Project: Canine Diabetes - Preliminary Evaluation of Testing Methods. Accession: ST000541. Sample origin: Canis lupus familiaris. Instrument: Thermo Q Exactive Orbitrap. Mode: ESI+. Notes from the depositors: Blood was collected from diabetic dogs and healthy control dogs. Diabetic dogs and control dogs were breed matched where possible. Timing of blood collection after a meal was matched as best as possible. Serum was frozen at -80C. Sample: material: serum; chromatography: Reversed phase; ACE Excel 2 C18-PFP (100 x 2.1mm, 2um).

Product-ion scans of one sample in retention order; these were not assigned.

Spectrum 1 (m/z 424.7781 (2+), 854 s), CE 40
* 63.9893 8
* 71.0858 11
* 85.1014 8
* 86.0963 68
* 93.3213 7
* 152.4908 8
* 163.0160 12
* 172.6484 9
* 276.3844 10
* 343.1940 100
* 506.3608 48
* 507.3673 18
* 628.0268 10
* 793.6053 8
* 817.3670 9

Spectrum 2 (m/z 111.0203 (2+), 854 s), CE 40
* 61.3907 4
* 65.4967 4
* 87.0040 30
* 88.0043 68
* 88.5030 10
* 89.0021 18
* 96.0092 7
* 97.0095 100
* 98.0074 16
* 106.0151 10
* 113.9636 17
* 115.9637 34
* 116.9720 4
* 131.9741 5
* 133.9749 17
* 154.0874 4
* 221.4876 4

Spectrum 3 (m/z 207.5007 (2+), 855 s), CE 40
* 54.4402 3
* 56.9651 3
* 58.9944 2
* 68.9428 11
* 69.6321 3
* 84.9598 100
* 88.7305 3
* 90.9877 2
* 102.9705 21
* 108.7279 3
* 115.9639 12
* 116.9712 3
* 120.9807 4
* 133.9750 3
* 143.9969 12
* 155.9743 11
* 163.2367 2
* 178.9900 3
* 185.5296 3
* 205.8026 2
* 237.7415 2
* 263.9520 3

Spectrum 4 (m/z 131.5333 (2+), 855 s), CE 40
* 57.9352 2
* 78.9988 4
* 87.0040 4
* 88.0043 59
* 88.5060 3
* 89.0020 15
* 97.0095 100
* 97.5116 5
* 98.0072 25
* 99.5120 24
* 100.5099 6
* 106.0149 12
* 107.0122 4
* 108.5175 12
* 109.5154 3
* 111.0202 3
* 115.9641 20
* 116.9721 8
* 117.9598 5
* 133.9748 14
* 135.9701 3
* 138.9797 3

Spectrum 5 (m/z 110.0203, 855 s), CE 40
* 71.9400 6
* 74.9973 6
* 77.8866 5
* 87.0040 100
* 88.0041 51
* 96.0094 43
* 97.0097 60

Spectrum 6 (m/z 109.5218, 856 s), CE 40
* 69.0448 3
* 71.9404 6
* 72.9372 6
* 74.9978 18
* 77.9989 4
* 84.0030 10
* 86.0065 6
* 87.0040 100
* 90.9480 4
* 93.0084 1
* 95.0114 1
* 96.0094 28
* 98.0133 8

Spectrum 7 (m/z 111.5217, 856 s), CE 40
* 53.9982 4
* 61.8910 4
* 88.0041 50
* 89.0022 42
* 97.0096 100
* 98.0070 45
* 100.0124 4
* 100.9022 5
* 106.0150 10
* 107.0127 6

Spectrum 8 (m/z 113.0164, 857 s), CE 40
* 63.9718 9
* 89.0021 51
* 90.0006 12
* 98.0070 100
* 99.0061 45
* 109.0610 9

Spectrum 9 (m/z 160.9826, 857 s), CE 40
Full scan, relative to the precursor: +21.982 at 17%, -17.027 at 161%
* 60.4704 32
* 60.5370 31
* 69.6645 28
* 92.0829 100
* 108.3065 33

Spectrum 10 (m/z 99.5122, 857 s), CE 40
* 57.0451 80
* 58.0290 74
* 58.0653 96
* 72.0443 100
* 83.0128 73
* 83.0853 97

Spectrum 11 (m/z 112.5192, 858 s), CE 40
* 89.0018 73
* 90.0007 5
* 98.0071 100
* 99.0060 22
* 107.0124 8

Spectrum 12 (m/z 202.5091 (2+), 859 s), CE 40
* 65.5384 51
* 73.1255 56
* 73.2484 56
* 105.0996 63
* 137.3936 58
* 155.9751 100
* 158.6454 63
* 159.8962 82
* 173.1887 61
* 243.6807 71
* 250.3226 70
* 294.6098 59
* 326.1780 60

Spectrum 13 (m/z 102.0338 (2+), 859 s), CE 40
* 56.9651 3
* 59.0606 23
* 60.0447 100
* 61.0398 8
* 61.0480 5
* 67.5099 2
* 76.5149 1
* 88.0234 1

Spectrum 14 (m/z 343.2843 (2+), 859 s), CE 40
* 57.0702 10
* 82.0654 14
* 86.0966 52
* 89.7934 7
* 90.2363 7
* 90.7757 7
* 97.7873 8
* 98.9845 7
* 105.0329 6
* 107.0161 7
* 119.2594 8
* 124.9997 15
* 158.4164 7
* 184.0730 100
* 264.2687 51
* 267.8427 8
* 286.6095 7
* 292.2711 7
* 339.1226 7
* 364.4218 9
* 451.3743 7
* 481.4220 7

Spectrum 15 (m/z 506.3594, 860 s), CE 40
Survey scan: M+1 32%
* 71.0734 19
* 86.0966 96
* 124.9999 19
* 158.0332 14
* 506.3640 100

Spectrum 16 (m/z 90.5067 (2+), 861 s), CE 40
* 62.3682 68
* 88.2547 73
* 97.9188 65
* 130.1969 100
* 135.4483 73
* 136.7423 80

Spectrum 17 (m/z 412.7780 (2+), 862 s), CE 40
* 64.9951 16
* 69.0699 16
* 86.0966 100
* 101.1916 15
* 102.3652 16
* 124.9997 19
* 184.0731 18
* 304.3361 18
* 319.1910 28
* 323.8495 18
* 337.2036 88
* 430.2027 19
* 454.3176 18
* 506.3598 36
* 807.5621 21

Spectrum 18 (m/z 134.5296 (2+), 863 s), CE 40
* 61.9280 5
* 78.4926 5
* 90.0008 63
* 91.0006 33
* 98.5080 3
* 99.0059 100
* 99.5079 9
* 100.0058 63
* 101.5084 24
* 102.5084 14
* 108.0114 15
* 109.0105 9
* 110.5139 12
* 111.5138 8
* 113.0171 6
* 119.9572 22
* 120.9653 9
* 121.9570 12
* 122.9643 6
* 137.9673 16
* 139.9667 7
* 142.9730 2

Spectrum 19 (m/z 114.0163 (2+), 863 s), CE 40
* 54.3085 7
* 61.9789 7
* 62.9294 8
* 68.5265 7
* 71.0291 100
* 76.2034 6
* 80.0345 65
* 82.5371 9
* 83.0605 37
* 90.0005 35
* 91.0008 42
* 99.0058 72
* 100.0062 39
* 101.5094 7
* 108.0114 7
* 119.9572 10
* 121.9583 9
* 121.9661 21
* 123.9644 14
* 137.5358 6
* 137.9681 10
* 158.6094 6

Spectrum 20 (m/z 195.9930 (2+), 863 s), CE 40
* 51.9404 43
* 67.9350 18
* 68.9429 78
* 72.9372 32
* 83.9297 14
* 84.9377 31
* 85.9457 18
* 95.0495 49
* 102.9481 80
* 103.9561 29
* 113.9635 13
* 118.9432 33
* 125.9641 79
* 131.9511 15
* 131.9734 13
* 143.9751 62
* 144.9827 14
* 149.9616 61
* 153.9596 16
* 155.9750 100
* 167.9729 18
* 178.9910 46

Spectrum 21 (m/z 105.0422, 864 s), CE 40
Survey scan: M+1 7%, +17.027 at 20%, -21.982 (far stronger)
* 58.0653 13
* 60.0811 15
* 64.0160 100
* 92.0761 9
* 105.0449 79

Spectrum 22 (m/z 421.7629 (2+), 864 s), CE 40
* 71.0731 14
* 71.0856 7
* 86.0966 100
* 87.1000 5
* 88.7126 6
* 95.0854 8
* 124.9998 40
* 131.0001 9
* 163.0158 25
* 169.0154 7
* 174.9903 12
* 184.0733 33
* 189.0063 25
* 225.0422 6
* 335.1655 12
* 337.1674 20
* 424.9535 7
* 469.2444 6
* 506.3629 65
* 507.3628 10
* 511.7466 7
* 789.5280 7

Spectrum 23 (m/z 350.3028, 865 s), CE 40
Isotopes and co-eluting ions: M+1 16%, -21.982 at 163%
* 57.0702 15
* 63.8886 16
* 184.0734 19
* 350.3026 100

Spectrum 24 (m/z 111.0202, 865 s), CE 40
* 87.0041 28
* 88.0042 63
* 89.0021 8
* 96.0096 10
* 97.0095 100
* 98.0074 39
* 106.0150 11

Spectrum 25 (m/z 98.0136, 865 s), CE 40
* 56.0498 100
* 57.0451 23
* 57.0531 4

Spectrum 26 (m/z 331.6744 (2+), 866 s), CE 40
* 57.0702 26
* 71.0856 11
* 86.0965 65
* 95.0855 10
* 102.0910 15
* 104.1068 10
* 116.9722 8
* 116.9843 9
* 124.9995 63
* 131.0000 10
* 142.9998 8
* 174.9894 18
* 177.0064 8
* 181.0258 22
* 184.0731 24
* 189.0050 18
* 240.0996 100
* 241.1023 9
* 256.0247 10
* 258.0029 11
* 272.9913 8
* 359.2090 9

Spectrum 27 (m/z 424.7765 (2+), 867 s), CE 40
* 59.9733 8
* 71.0853 14
* 86.0964 87
* 89.0595 11
* 124.9998 21
* 154.3633 9
* 156.8557 11
* 168.6388 9
* 248.0094 9
* 332.8897 9
* 343.1949 100
* 344.1960 20
* 472.3829 10
* 506.3592 69

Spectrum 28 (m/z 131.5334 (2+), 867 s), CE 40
* 57.9352 3
* 78.9988 3
* 87.0040 4
* 88.0043 61
* 88.5061 3
* 89.0021 12
* 97.0095 100
* 97.5115 4
* 98.0072 27
* 99.5121 23
* 100.5100 6
* 106.0146 15
* 107.0122 3
* 108.5175 13
* 109.5154 3
* 111.0202 2
* 115.9638 21
* 116.9719 8
* 117.9595 5
* 133.9745 15
* 135.9697 4
* 138.9798 4

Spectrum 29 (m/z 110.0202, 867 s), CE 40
* 74.9976 8
* 84.0031 8
* 87.0039 100
* 88.0041 32
* 96.0095 29
* 97.0095 41
* 106.0150 10

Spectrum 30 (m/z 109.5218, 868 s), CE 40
* 65.9924 2
* 69.0447 4
* 71.9405 7
* 72.9372 6
* 74.9978 17
* 77.9984 5
* 84.0031 12
* 86.0065 4
* 87.0040 100
* 90.9478 4
* 96.0095 31
* 98.0136 10
